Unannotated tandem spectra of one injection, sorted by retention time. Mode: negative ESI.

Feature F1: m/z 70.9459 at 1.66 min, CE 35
55.366 100
61.396 78

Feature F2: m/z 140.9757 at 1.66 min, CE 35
59.014 100
70.946 4

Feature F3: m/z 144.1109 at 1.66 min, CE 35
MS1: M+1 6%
100.004 70
129.132 55
144.111 100

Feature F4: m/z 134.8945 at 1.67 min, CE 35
52.933 2
59.013 3
91.005 2
99.925 48
107.049 2
123.096 2
134.894 100

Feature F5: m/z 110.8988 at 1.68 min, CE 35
67.029 30
92.078 24
110.898 100

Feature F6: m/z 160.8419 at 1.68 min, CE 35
59.013 15
71.013 30
71.023 10
99.008 18
119.132 11
124.008 12
160.842 100

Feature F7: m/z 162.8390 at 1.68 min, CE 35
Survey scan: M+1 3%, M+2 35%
67.195 13
72.396 13
99.431 13
137.235 14
162.838 100

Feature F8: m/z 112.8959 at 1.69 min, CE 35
65.996 50
68.995 100
90.941 49
109.022 50

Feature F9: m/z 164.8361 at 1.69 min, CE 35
56.981 35
65.951 32
82.004 32
89.952 32
94.989 29
121.029 54
122.070 36
164.836 100

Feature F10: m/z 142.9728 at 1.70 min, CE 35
59.014 100
61.895 15
70.903 14
72.943 19
84.037 16
107.888 15

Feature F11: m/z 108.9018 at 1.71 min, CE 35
51.125 14
53.011 13
57.313 14
72.661 17
105.481 15
108.902 100

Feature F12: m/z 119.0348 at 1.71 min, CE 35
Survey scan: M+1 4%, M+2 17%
59.014 100

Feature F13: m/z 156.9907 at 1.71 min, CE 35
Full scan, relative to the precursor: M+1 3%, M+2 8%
59.014 100

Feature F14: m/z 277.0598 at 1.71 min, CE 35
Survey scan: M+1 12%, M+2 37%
62.954 79
77.931 78
91.991 91
138.085 92
253.819 100

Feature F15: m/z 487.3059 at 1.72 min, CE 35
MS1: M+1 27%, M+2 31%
59.010 7
60.042 7
80.895 7
120.906 6
212.155 6
252.192 8
487.305 100

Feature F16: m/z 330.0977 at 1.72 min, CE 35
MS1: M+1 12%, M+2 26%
70.946 47
72.943 46
87.972 34
89.969 22
108.902 100
123.949 23
142.972 38

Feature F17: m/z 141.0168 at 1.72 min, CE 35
59.014 100
67.005 3
70.946 4
103.893 3

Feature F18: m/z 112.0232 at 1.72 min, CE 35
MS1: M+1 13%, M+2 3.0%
58.534 28
73.262 29
112.023 100

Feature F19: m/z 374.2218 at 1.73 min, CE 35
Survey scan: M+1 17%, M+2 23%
59.013 100
75.956 53
153.066 52
181.149 48
374.219 69

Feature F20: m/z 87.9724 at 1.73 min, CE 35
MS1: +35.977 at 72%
76.587 100
85.000 97

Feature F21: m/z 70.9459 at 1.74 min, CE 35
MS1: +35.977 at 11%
54.891 97
57.022 92
57.321 100

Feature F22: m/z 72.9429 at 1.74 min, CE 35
50.833 82
50.880 100
55.964 79
58.148 94
59.869 90
64.388 85

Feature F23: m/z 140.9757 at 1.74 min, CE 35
59.014 100
68.073 3
70.946 10
105.849 3
119.965 3

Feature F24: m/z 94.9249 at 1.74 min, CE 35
71.849 64
75.399 66
79.957 90
88.395 66
94.924 100

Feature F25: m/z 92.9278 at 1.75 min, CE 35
59.013 95
63.059 70
65.014 100
92.927 93

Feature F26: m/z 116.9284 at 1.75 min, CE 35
51.068 10
59.013 26
59.943 9
99.925 100
116.928 51

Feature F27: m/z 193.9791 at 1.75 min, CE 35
59.013 20
69.098 14
70.946 100
87.972 16
127.079 13
128.851 15

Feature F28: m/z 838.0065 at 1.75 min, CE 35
70.946 100
72.943 60
87.972 89
123.949 81
125.946 89
140.975 91
142.972 96
144.969 39
195.976 60
355.983 47
356.982 55
357.981 53
409.986 61
426.988 47
445.985 52
462.988 55
464.318 42
564.379 40

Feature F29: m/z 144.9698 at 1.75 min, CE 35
82.026 80
92.962 90
96.102 91
114.929 100

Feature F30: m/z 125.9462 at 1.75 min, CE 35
54.375 91
63.455 72
68.995 97
71.251 85
110.673 85
121.833 100
123.516 80

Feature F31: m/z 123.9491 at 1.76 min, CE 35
58.676 79
60.801 73
67.106 81
74.521 71
82.179 82
89.274 91
97.392 100
102.212 88
115.783 77
121.552 77

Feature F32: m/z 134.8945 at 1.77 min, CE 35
51.989 2
59.013 4
99.925 36
134.894 100

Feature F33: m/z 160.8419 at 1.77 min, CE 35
52.920 13
59.013 14
60.933 12
71.013 16
99.008 22
126.905 13
160.841 100

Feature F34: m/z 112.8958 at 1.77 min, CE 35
68.995 100
87.060 49
104.142 55

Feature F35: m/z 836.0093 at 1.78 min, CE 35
70.946 100
72.943 30
87.972 56
89.969 45
123.949 40
140.975 72
142.972 45
193.978 59
195.976 44
277.818 25
354.986 29
355.986 37
407.989 42
408.987 37
434.488 31
443.325 25
462.989 34
617.228 26

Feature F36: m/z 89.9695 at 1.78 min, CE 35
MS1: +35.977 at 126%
62.471 86
77.611 100

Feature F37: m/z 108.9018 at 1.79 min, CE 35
51.100 17
51.218 18
60.556 17
64.883 19
65.820 19
67.148 19
96.441 18
104.179 18
108.901 100

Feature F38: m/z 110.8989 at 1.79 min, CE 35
53.929 26
66.890 24
67.030 39
68.014 51
90.125 25
110.899 100

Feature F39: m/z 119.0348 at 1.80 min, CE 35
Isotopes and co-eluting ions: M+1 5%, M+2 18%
59.014 100

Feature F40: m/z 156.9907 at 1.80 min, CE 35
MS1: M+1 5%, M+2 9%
59.013 100

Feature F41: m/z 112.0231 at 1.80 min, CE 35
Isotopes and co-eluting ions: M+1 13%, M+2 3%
53.499 20
55.688 20
56.807 22
61.832 23
70.489 21
71.472 24
74.100 20
81.234 21
96.850 21
101.182 24
104.634 25
112.023 100

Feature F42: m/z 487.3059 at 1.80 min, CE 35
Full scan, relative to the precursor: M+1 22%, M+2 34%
93.935 7
140.975 8
313.206 8
473.516 8
479.334 7
487.305 100

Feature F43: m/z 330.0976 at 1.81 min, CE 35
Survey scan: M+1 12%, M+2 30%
70.946 100
70.947 19
72.943 75
74.940 28
87.972 68
89.969 79
108.901 79
123.949 31
125.946 36
140.975 52
142.972 52
152.815 18
175.210 20
285.785 17

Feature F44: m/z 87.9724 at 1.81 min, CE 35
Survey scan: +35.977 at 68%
57.361 88
57.820 85
59.986 79
65.974 100
67.248 75

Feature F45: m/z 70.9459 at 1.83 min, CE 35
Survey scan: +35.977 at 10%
53.892 63
63.688 60
70.946 100

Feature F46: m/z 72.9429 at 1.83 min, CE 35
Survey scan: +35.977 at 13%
52.199 93
53.071 78
55.753 85
60.169 100
63.104 98
66.927 99
68.116 89

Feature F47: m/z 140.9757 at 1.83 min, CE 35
59.014 100
70.946 21
75.054 4
83.888 4
101.109 5

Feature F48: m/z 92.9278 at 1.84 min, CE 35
71.616 39
85.070 35
92.927 100

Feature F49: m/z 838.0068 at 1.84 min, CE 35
70.946 100
72.943 70
87.972 65
89.969 51
108.919 24
123.949 41
125.946 35
140.975 89
142.972 89
144.969 36
193.978 22
195.976 48
197.973 23
356.983 23
409.986 31
436.488 34
462.989 28
464.984 23

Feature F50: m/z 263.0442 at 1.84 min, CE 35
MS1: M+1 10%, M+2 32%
72.086 94
96.919 97
141.817 100
154.053 100

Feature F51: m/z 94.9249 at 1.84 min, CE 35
59.013 61
71.904 51
94.925 100

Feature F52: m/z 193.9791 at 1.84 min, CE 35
62.998 5
70.946 100
87.972 23
127.844 6

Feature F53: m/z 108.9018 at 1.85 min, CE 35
50.990 17
58.053 19
61.070 16
79.948 19
108.901 100

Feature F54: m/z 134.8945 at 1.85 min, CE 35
59.013 2
65.014 2
69.908 2
77.069 1
99.925 43
101.885 1
134.894 100

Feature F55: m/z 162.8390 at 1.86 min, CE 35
66.960 13
86.990 15
92.970 15
131.151 16
133.830 14
162.839 100

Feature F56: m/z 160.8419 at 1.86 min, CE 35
59.013 26
66.923 14
71.013 35
94.010 16
99.008 33
134.935 16
160.842 100

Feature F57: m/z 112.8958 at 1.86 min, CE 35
58.533 34
67.769 39
68.019 32
68.995 100
93.226 37
94.406 32
101.042 34
101.185 38
103.537 37
104.273 41

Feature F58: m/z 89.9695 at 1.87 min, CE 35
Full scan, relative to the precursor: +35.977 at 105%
63.402 100
73.917 82
79.419 80
86.781 79

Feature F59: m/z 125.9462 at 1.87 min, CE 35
51.767 84
61.599 77
61.723 75
62.176 81
62.869 73
63.083 79
68.995 100
69.079 76
70.106 96
84.390 76
89.458 79
98.568 82

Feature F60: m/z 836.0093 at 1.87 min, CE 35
70.946 96
72.943 37
87.972 48
89.969 32
123.949 34
125.946 40
140.976 100
142.972 48
193.979 25
407.988 32
408.985 28
409.983 24
435.488 27
436.488 29
444.656 36
461.989 24
462.987 60
480.657 26

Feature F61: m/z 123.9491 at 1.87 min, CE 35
52.482 89
59.136 84
59.178 100
67.963 96
69.169 89
75.953 86
76.914 95
110.545 89

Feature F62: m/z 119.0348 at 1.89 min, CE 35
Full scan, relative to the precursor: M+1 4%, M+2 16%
59.014 100

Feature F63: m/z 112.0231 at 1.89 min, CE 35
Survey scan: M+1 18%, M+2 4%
53.000 33
69.947 36
112.023 100

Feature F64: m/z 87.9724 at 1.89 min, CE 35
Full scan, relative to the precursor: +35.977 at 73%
51.226 100
52.660 89
73.820 91
76.222 84
85.613 88

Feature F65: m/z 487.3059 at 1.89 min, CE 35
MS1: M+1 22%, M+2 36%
68.967 8
87.972 8
98.936 7
110.089 7
115.015 7
123.949 9
140.975 20
193.978 9
209.080 7
242.071 7
357.438 8
410.384 8
487.305 100

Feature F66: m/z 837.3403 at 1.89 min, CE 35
70.946 94
72.943 56
87.972 68
89.969 50
123.949 49
125.946 33
140.975 100
142.973 85
193.979 35
195.975 42
197.972 27
248.979 28
355.984 29
407.988 33
409.986 39
462.989 48
464.987 35
480.657 26

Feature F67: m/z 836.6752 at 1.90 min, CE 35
70.946 100
72.943 76
87.972 84
89.969 50
123.949 37
125.946 36
140.975 90
142.972 90
193.978 54
195.976 73
248.980 27
354.985 32
356.982 49
407.989 38
435.489 35
445.320 35
462.323 41
462.989 63

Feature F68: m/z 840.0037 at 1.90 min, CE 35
70.945 74
72.943 80
87.972 68
89.969 100
123.949 55
125.946 34
140.975 68
142.972 99
144.970 45
195.976 72
197.973 37
301.983 36
356.982 52
409.986 55
410.984 35
437.486 55
463.987 61
464.989 36

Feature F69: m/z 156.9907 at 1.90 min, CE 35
59.014 100

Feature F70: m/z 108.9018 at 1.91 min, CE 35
50.115 17
50.455 19
57.521 20
58.334 17
59.638 20
71.456 17
105.508 20
108.901 100

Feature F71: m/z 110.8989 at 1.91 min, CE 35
52.994 24
67.030 41
68.014 56
110.899 100

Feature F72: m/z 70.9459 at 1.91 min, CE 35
51.418 86
54.167 77
69.345 100

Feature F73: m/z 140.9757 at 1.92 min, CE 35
53.941 7
59.013 100
70.946 43
75.482 7
139.303 6

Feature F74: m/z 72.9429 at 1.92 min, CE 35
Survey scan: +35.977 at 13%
52.149 83
53.779 100
57.438 88
57.633 87
57.919 95
60.293 99
61.314 85
64.636 99
65.226 92
68.736 93

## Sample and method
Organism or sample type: Vibrio cholerae
Acquired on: Thermo Fusion Orbitrap
Study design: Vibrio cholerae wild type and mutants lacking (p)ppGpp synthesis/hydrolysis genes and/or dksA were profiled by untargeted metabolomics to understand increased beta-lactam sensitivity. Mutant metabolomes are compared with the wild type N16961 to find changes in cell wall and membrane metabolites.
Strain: N16961 background
Method: hilic neg
Material: bacterial cells
Run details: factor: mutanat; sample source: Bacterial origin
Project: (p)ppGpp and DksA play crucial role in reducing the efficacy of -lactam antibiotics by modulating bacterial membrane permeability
